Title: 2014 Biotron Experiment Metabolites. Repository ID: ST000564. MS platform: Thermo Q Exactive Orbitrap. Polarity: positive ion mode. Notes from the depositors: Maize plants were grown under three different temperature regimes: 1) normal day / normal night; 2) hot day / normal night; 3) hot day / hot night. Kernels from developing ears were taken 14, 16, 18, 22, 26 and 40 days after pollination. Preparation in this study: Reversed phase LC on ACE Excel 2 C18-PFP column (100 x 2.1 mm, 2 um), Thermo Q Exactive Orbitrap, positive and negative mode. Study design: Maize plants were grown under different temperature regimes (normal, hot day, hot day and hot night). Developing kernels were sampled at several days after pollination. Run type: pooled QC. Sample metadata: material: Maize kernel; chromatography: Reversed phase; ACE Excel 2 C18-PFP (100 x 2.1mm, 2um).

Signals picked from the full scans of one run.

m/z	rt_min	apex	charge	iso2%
101.071	15.69	1.4e7	-	-
105.043	15.83	5.2e6	-	-
101.071	15.83	1.4e7	-	-
101.071	16.35	1.4e7	-	-
434.228	16.38	2.6e6	-	-
282.278	16.38	3.6e6	1	2
808.581	16.41	2.3e6	1	20
101.071	16.55	1.5e7	-	-
101.071	16.60	1.6e7	-	-
105.042	16.60	6.4e6	-	-
105.042	16.75	1.1e7	-	-
788.606	16.76	1.5e6	-	-
101.071	16.77	2.3e7	-	-
105.042	16.78	1.1e7	-	-
101.071	16.79	2.5e7	-	-
105.042	16.84	1.3e7	-	-
786.599	16.84	1.0e7	1	-
101.071	16.84	2.8e7	-	-
84.064	16.86	3.1e6	-	-
101.071	16.93	3.0e7	-	-
110.020	16.93	3.9e6	-	-
105.043	16.95	1.4e7	-	-
101.071	16.99	3.1e7	1	-
105.043	16.99	1.4e7	1	-
144.982	16.99	1.5e6	1	43
101.071	17.00	3.0e7	-	-
85.077	17.01	4.2e7	-	-
110.072	17.01	6.4e6	1	-
126.103	17.01	5.2e6	-	-
111.092	17.01	5.2e6	-	-
87.056	17.01	5.2e6	-	-
122.072	17.01	2.9e6	-	-
97.077	17.01	2.5e6	1	-
112.087	17.01	2.2e6	-	-
128.082	17.01	2.1e6	-	-
113.072	17.02	3.0e7	-	-
140.082	17.02	1.2e7	-	-
109.076	17.02	2.5e6	1	13
73.053	17.02	2.1e6	1	6
197.103	17.03	1.7e6	1	-
192.101	17.03	2.2e6	1	-
98.072	17.03	2.2e6	1	-
126.079	17.03	1.8e6	1	-
96.069	17.03	1.6e6	-	-
125.071	17.04	1.1e7	1	-
124.087	17.05	2.4e7	1	-
99.056	17.05	1.7e7	1	-
163.098	17.05	2.5e6	1	-
81.046	17.07	2.2e7	1	-
138.066	17.08	1.5e6	1	-
174.090	17.08	1.9e7	1	-
81.046	17.09	2.4e7	1	-
121.064	17.09	1.8e6	-	-
108.069	17.13	4.7e7	-	-
81.046	17.13	2.3e7	-	-
126.066	17.13	3.3e6	-	-
98.048	17.13	3.3e6	1	1
94.053	17.13	2.3e7	-	-
84.056	17.13	4.3e6	1	-
167.093	17.14	1.7e7	1	-
153.090	17.14	7.4e6	1	-
109.072	17.14	3.1e6	1	-
188.106	17.14	1.5e6	1	-
176.106	17.15	4.5e7	1	-
179.093	17.15	2.3e7	1	-
112.064	17.15	1.4e7	1	-
133.064	17.15	1.3e7	1	-
202.109	17.15	5.7e6	1	-
111.080	17.15	1.5e6	1	-
94.053	17.18	3.0e7	-	-
82.053	17.19	5.1e6	-	-
94.053	17.25	3.8e7	-	-
93.045	17.25	2.3e6	-	-
81.046	17.29	1.2e7	-	-
94.053	17.31	3.1e7	-	-
94.053	17.37	3.7e7	-	-
81.046	17.38	1.1e7	-	-
85.040	17.38	1.4e7	-	-
94.053	17.40	4.1e7	-	-
94.053	17.44	4.3e7	-	-
81.046	17.44	1.3e7	-	-
